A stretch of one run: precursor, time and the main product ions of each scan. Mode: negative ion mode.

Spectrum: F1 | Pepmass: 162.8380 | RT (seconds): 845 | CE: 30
|mz|rel. int.|
|:-:|:-:|
|86.9413|2|
|89.0033|2|
|118.0276|2|
|118.9919|28|
|130.0166|3|
|131.0123|3|
|142.9926|7|
|162.8379|100|

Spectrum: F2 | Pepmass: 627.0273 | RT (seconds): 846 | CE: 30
|mz|rel. int.|
|:-:|:-:|
|402.9973|71|
|419.0136|54|
|423.0039|100|
|443.0126|59|
|452.9954|34|
|463.0169|66|
|466.9825|33|
|482.9944|61|
|486.9960|34|
|507.0002|37|
|522.9940|42|
|527.0102|33|
|607.0329|35|

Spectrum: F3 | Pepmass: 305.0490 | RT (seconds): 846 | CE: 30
|mz|rel. int.|
|:-:|:-:|
|130.0167|18|
|131.0120|11|
|173.0271|35|
|174.0243|100|
|175.0194|40|
|243.0308|10|
|244.0291|11|
|244.9830|7|
|261.0434|12|
|262.0382|16|
|264.9902|12|
|286.0404|12|
|287.0394|54|
|288.0335|45|

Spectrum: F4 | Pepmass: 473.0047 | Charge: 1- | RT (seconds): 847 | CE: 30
|mz|rel. int.|
|:-:|:-:|
|62.9930|8|
|72.9827|10|
|122.9100|10|
|123.0147|10|
|145.9205|11|
|283.0049|9|
|326.9869|11|
|328.9803|100|
|348.9902|71|
|392.9825|37|
|412.9939|24|
|432.9970|18|

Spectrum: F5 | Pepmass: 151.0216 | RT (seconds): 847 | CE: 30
|mz|rel. int.|
|:-:|:-:|
|54.0428|3|
|104.0194|19|
|105.0157|100|
|114.0297|3|
|122.9501|4|
|125.9241|3|
|130.0166|12|
|131.0121|31|
|151.0192|4|

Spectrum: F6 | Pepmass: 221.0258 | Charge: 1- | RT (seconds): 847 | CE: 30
|mz|rel. int.|
|:-:|:-:|
|89.0043|16|
|103.9190|4|
|113.0008|4|
|130.0152|5|
|131.0118|17|
|145.0284|8|
|154.9915|11|
|174.0237|36|
|175.0190|100|
|176.0174|10|
|185.8742|9|
|191.0140|8|
|203.0148|3|
|221.0297|31|

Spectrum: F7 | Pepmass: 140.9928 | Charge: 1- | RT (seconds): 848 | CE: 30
|mz|rel. int.|
|:-:|:-:|
|50.6845|17|
|69.1194|18|
|69.7743|100|
|97.7153|38|

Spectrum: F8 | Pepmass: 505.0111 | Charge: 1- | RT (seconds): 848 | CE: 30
|mz|rel. int.|
|:-:|:-:|
|54.0809|7|
|98.9117|7|
|112.9837|9|
|253.2535|8|
|277.1020|9|
|340.9794|100|
|359.0031|8|
|360.9896|60|
|365.0063|11|
|380.9976|30|
|404.9844|15|
|424.9913|13|
|445.0004|15|
|464.9789|10|

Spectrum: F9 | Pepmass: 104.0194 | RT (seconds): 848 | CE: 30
|mz|rel. int.|
|:-:|:-:|
|50.0945|36|
|70.7688|100|
|90.9641|31|
|100.5382|33|

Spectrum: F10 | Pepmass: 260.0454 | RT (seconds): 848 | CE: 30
|mz|rel. int.|
|:-:|:-:|
|128.0237|5|
|129.0198|61|
|130.0166|100|
|131.0122|27|
|154.9915|2|
|174.9973|1|
|216.0386|10|
|217.0329|30|
|218.0309|10|
|240.9881|1|
|242.0346|7|
|243.0308|13|
|260.0471|7|

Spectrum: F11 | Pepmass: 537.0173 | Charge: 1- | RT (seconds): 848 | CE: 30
|mz|rel. int.|
|:-:|:-:|
|302.9886|10|
|352.9821|59|
|370.9922|13|
|372.9911|100|
|392.9973|34|
|413.0019|19|
|416.9790|16|
|436.9811|16|
|456.9905|15|
|476.9998|18|
|482.6623|9|

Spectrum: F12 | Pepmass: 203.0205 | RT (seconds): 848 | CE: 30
|mz|rel. int.|
|:-:|:-:|
|129.0198|7|
|130.0166|19|
|156.0183|2|
|157.0152|34|
|158.0108|100|
|160.0263|1|
|173.0269|1|
|174.0243|2|
|182.9857|1|

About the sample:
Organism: Homo sapiens
MS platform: Agilent 6545 QTOF
Extract: 80% methanol
Strain: MDA-MB-231
Genotype: KDM2B knockdown (shKDM2B)
Material: breast cancer cells
Run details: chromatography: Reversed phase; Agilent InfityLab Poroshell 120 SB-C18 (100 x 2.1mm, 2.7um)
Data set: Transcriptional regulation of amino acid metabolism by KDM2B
